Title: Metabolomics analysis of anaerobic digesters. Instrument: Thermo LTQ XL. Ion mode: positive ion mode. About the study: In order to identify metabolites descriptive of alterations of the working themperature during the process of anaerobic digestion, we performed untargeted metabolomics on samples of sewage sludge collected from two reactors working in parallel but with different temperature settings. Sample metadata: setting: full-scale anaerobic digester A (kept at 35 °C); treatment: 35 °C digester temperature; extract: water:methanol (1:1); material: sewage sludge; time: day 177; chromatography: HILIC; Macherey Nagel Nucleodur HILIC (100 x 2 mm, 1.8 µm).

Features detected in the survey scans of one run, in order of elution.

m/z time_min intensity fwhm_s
406.073 10.83 2.4e4 9
104.997 10.85 6.5e4 13
326.957 10.85 4.1e4 47
186.976 10.85 3.5e4 21
268.978 10.85 3.2e4 24
353.006 10.85 3.0e4 29
326.066 10.85 2.9e4 28
268.189 10.85 1.2e4 7
105.023 10.86 7.6e4 15
165.109 10.86 1.7e4 6
162.951 10.88 6.4e4 35
104.977 10.88 6.3e4 12
105.007 10.88 5.3e4 12
325.073 10.88 4.3e4 11
330.060 10.88 2.3e4 13
93.808 10.88 1.8e4 51
530.981 10.89 2.9e4 50
551.356 10.89 2.6e4 11
451.016 10.89 2.5e4 13
105.004 10.90 2.5e4 16
82.026 10.92 1.2e5 31
186.991 10.92 1.1e5 9
269.012 10.92 3.6e4 21
64.001 10.92 3.2e4 35
186.983 10.92 2.1e4 12
328.927 10.93 9.9e4 11
268.991 10.93 5.9e4 12
106.971 10.93 2.6e4 33
595.197 10.93 1.8e4 5
535.086 10.93 1.3e4 7
105.016 10.93 1.2e4 8
142.938 10.95 2.2e5 13
268.992 10.95 6.0e4 16
292.959 10.95 5.2e4 24
463.303 10.95 2.1e4 21
64.022 10.95 1.6e4 10
164.920 10.96 1.9e5 11
246.923 10.96 1.6e5 11
105.002 10.96 3.4e4 13
62.981 10.96 2.9e4 10
105.039 10.96 1.9e4 24
106.045 10.96 1.5e4 13
410.930 10.98 4.2e4 11
180.894 10.98 1.7e4 23
164.110 10.99 4.2e5 3
104.989 10.99 1.3e5 6
158.912 10.99 2.1e4 6
287.116 11.01 6.9e4 14
82.945 11.01 4.0e4 36
187.005 11.01 3.7e4 26
492.933 11.01 3.0e4 15
186.976 11.01 2.7e4 26
262.898 11.01 1.8e4 9
325.069 11.04 2.0e4 5
59.060 11.05 3.6e5 15
448.979 11.06 4.5e4 60
658.091 11.06 2.4e4 44
508.990 11.08 2.9e4 28
452.637 11.08 2.6e4 7
590.993 11.08 1.4e4 11
122.964 11.09 3.9e4 19
375.251 11.09 2.1e4 22
166.107 11.09 1.7e4 12
680.016 11.09 1.0e4 9
494.083 11.11 1.1e5 53
105.007 11.11 1.9e4 10
104.973 11.11 1.6e4 10
576.086 11.12 3.6e4 41
62.981 11.12 3.2e4 12
226.988 11.14 7.5e4 42
308.087 11.14 2.5e4 38
203.972 11.14 2.3e4 14
242.962 11.14 1.5e4 8
535.085 11.15 1.5e4 7
391.103 11.18 3.4e4 14
413.084 11.18 2.9e4 22
328.954 11.18 1.9e4 11
524.623 11.18 1.9e4 17
218.034 11.18 1.8e4 9
106.045 11.18 1.6e4 7
80.948 11.20 1.3e5 31
332.074 11.20 3.7e4 38
74.096 11.20 2.3e4 14
204.141 11.20 1.4e4 7
186.958 11.20 1.4e4 16
551.355 11.21 2.3e4 13
567.328 11.21 2.0e4 22
392.095 11.21 1.9e4 27
101.071 11.21 1.4e4 4
268.992 11.23 3.7e4 9
426.988 11.23 3.4e4 44
453.137 11.23 2.6e4 25
106.971 11.23 2.5e4 12
597.172 11.23 2.0e4 38
344.985 11.24 8.4e4 82
331.081 11.24 5.2e4 35
64.008 11.24 2.4e4 13
64.023 11.24 2.2e4 27
367.979 11.24 1.2e4 8
60.044 11.25 3.4e5 27
